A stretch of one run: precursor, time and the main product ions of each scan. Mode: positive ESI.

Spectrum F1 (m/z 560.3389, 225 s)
87.0452|22
89.0614|62
99.0457|27
111.0460|26
125.0621|18
129.0574|10
131.0728|14
133.0885|100
137.0625|9
151.0990|8
155.0734|52
173.0843|16
175.0997|10
177.1152|30
195.1267|13
199.1001|14
217.1102|6
221.1432|6
239.1538|8
243.1269|11
261.1386|14
287.1545|15
305.1657|15
331.1810|7
349.1912|8
499.2843|7
543.3127|52
544.3151|19

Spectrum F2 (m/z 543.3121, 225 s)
69.0347|7
83.0511|8
87.0454|40
89.0608|88
99.0462|39
111.0455|35
116.0736|7
125.0627|15
129.0585|16
131.0714|10
133.0885|100
137.0622|13
151.0981|11
155.0732|48
156.0776|7
164.0728|7
173.0837|16
175.0997|7
177.1154|27
195.1255|10
199.1008|13
213.1269|19
243.1271|10
261.1373|7
287.1532|10
523.2781|6
541.2774|34
543.3099|17

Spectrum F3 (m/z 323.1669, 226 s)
124.0778|24
136.0782|36
137.0812|4
164.0738|100
165.0769|8
182.0845|13

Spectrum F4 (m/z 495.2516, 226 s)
95.0613|2
110.0732|3
116.0742|3
120.0825|2
130.0525|3
136.0767|3
137.0617|2
151.0435|2
156.0817|5
164.0728|4
166.0998|3
180.1069|5
182.0842|5
184.1128|2
229.1364|12
248.0520|2
253.1010|2
266.0614|4
267.1224|3
437.2443|27
438.2451|3
439.2602|2
452.2853|14
453.2798|4
480.2805|6
493.2773|2
493.3156|3
495.2504|100

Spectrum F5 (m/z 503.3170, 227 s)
87.0455|8
89.0614|92
90.0652|5
131.0728|4
133.0884|100
134.0920|7
177.1157|26

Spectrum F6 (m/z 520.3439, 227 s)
87.0458|5
89.0615|65
90.0653|3
131.0725|4
133.0885|100
134.0919|8
175.0999|4
177.1157|37
178.1199|3
221.1427|7
503.3163|16
504.3200|3

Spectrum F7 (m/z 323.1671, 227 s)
124.0779|24
136.0782|35
137.0823|4
164.0738|100
165.0770|8
182.0851|11

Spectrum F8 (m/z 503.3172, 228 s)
87.0460|9
89.0615|100
90.0644|4
131.0725|4
133.0887|99
134.0918|6
177.1162|23
423.3321|20
424.3354|3

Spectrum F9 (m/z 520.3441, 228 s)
87.0462|5
89.0615|71
90.0647|4
103.0411|12
131.0730|7
133.0887|100
134.0924|7
177.1163|37
178.1190|4
221.1428|4
503.3172|15

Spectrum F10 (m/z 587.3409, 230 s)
83.0502|7
87.0453|31
89.0618|65
99.0460|31
111.0467|28
113.0609|5
125.0624|14
129.0576|12
131.0724|12
133.0888|100
134.0931|7
137.0630|10
155.0738|49
156.0768|5
173.0844|17
175.0999|10
177.1170|28
181.0549|7
195.1276|9
199.1004|14
243.1280|11
261.1403|7
287.1557|10
305.1663|7
331.1816|6
567.3150|5
585.3140|19
587.3438|12

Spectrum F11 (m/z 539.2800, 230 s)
86.0986|1
87.0449|1
116.0731|1
120.0826|1
129.1059|1
133.0892|1
136.0757|1
137.0636|1
151.0422|10
152.0475|2
179.0740|3
180.1039|1
181.0525|1
213.1287|3
215.0881|1
418.1839|2
481.2735|15
482.2758|3
537.2990|1
539.2795|100

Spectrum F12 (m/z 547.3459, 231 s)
87.0459|8
89.0616|78
90.0650|4
131.0734|4
133.0889|100
134.0924|6
175.1010|3
177.1161|29
221.1435|3

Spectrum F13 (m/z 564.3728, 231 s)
87.0462|4
89.0616|58
90.0648|3
131.0732|5
133.0889|100
134.0925|7
175.1009|4
177.1163|41
178.1195|4
221.1440|8
265.1706|4
293.1492|3
547.3452|16
548.3481|5
564.3707|3

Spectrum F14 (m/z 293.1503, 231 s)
100.9939|18
119.0046|8
139.0543|21
145.0203|52
148.0605|8
152.0633|11
161.0690|40
163.0322|46
174.0770|16
181.0425|19
183.0823|25
189.0478|75
196.0904|20
205.0954|16
207.0591|69
215.0664|8
218.1035|15
225.0693|9
227.1088|11
233.0755|97
234.0804|11
240.1171|8
249.1235|25
251.0863|64
259.0904|8
271.1375|57
277.1028|66
293.1506|100

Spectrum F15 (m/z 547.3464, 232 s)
87.0463|7
89.0619|82
90.0650|5
131.0727|4
133.0890|100
134.0924|8
177.1165|29
178.1194|3
221.1426|4

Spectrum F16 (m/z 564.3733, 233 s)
87.0457|6
89.0617|58
90.0652|3
103.0416|8
131.0739|5
133.0891|100
134.0924|8
175.1007|4
177.1164|39
178.1207|4
221.1440|8
265.1710|3
547.3460|15
548.3504|4

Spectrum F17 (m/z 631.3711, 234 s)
87.0465|3
89.0621|8
133.0893|13
155.0739|7
177.1167|4
629.3319|100

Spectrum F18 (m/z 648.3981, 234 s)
87.0458|10
89.0618|58
99.0470|10
111.0465|7
125.0640|4
131.0738|9
133.0894|100
134.0931|5
137.0632|5
140.0737|3
155.0743|15
173.0853|7
175.1012|8
177.1165|41
178.1217|4
181.0558|4
199.1032|4
221.1437|10
243.1311|4
265.1705|4
287.1498|13
303.1413|4
591.3743|11
592.3801|4
631.3716|17
632.3746|4
645.2963|18
646.2969|7

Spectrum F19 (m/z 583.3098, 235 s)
89.0614|2
110.0733|1
111.0467|1
125.0648|1
129.1063|1
133.0896|3
155.0763|1
159.0871|1
166.0895|1
177.1176|1
180.1075|4
181.0547|4
182.0593|1
213.1301|3
214.1357|1
258.1176|1
283.1494|1
293.1501|1
303.1783|2
315.1648|2
315.6679|1
325.1738|1
376.2039|2
525.3034|12
526.3084|2
527.3010|1
581.3248|1
583.3094|100

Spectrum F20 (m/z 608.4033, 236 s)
87.0466|6
89.0623|53
131.0741|5
133.0897|100
134.0931|8
175.1013|6
177.1173|46
178.1208|4
221.1449|10
265.1731|4
309.2002|3
591.3759|21
592.3790|6
608.4031|6

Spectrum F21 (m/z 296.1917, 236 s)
73.0307|51
80.0569|8
84.0825|3
87.0460|9
89.0623|100
90.0653|5
102.0704|12
109.0675|3
123.0837|6
124.0817|4
133.0900|43
134.0935|4
166.1261|3
177.1176|8
180.1035|4
181.0135|4
237.1175|4

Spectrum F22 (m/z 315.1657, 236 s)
89.0618|9
100.9938|11
139.0563|10
145.0210|32
150.0953|7
151.0356|10
161.0693|31
163.0324|30
174.0779|19
181.0438|13
183.0836|20
189.0490|52
196.0910|24
205.0975|12
207.0605|51
218.1052|17
225.0723|7
227.1117|10
233.0766|82
240.1195|12
249.1246|10
251.0875|46
259.0936|8
271.1379|15
277.1046|43
293.1517|41
303.1196|7
315.1659|100

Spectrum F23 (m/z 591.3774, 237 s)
87.0466|10
89.0623|83
90.0652|3
131.0744|5
133.0899|100
134.0933|7
175.1013|4
177.1176|28
178.1216|3
221.1452|4

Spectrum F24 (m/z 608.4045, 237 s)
87.0468|7
89.0622|55
90.0658|3
103.0419|11
131.0743|7
133.0897|100
134.0935|6
175.1016|6
177.1175|43
178.1212|4
221.1449|9
265.1718|3
591.3765|17
592.3793|6
608.4043|6

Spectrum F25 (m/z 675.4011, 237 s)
89.0624|5
133.0900|10
155.0747|4
177.1171|3
673.3615|100

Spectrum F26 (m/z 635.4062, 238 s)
87.0468|10
89.0625|74
90.0658|3
131.0744|6
133.0901|100
134.0936|8
175.1021|5
177.1180|30
178.1214|3
221.1456|5

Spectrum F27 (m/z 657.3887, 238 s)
337.1810|1
657.3895|100

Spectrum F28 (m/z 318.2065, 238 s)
71.0515|3
73.0306|41
80.0567|12
87.0467|8
89.0626|100
90.0654|5
102.0711|14
124.0832|7
133.0900|47
150.0966|10
177.1178|9
195.0954|3

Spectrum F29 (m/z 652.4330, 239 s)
87.0467|5
89.0625|52
131.0743|7
133.0901|100
134.0938|7
175.1022|7
177.1179|46
178.1213|4
221.1454|9
265.1731|5
309.2012|3
337.1810|9
635.4048|22
636.4083|8
652.4326|10

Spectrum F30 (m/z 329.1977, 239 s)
73.0312|4
87.0467|6
89.0624|100
90.0647|4
131.0317|6
131.0698|8
133.0903|58
134.0931|4
144.0773|7
149.0434|7
154.1271|4
175.0599|6
177.1176|36
193.0726|8
217.1072|4
219.0877|4
221.1441|4
261.1311|3
263.1130|3
283.1057|10
284.1096|3
287.1552|6

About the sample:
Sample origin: Homo sapiens
Acquired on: maXis
Study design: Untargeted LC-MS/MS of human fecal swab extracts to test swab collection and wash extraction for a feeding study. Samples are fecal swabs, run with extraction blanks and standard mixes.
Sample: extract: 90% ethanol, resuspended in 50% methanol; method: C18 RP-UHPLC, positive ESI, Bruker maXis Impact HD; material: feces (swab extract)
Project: feeding study
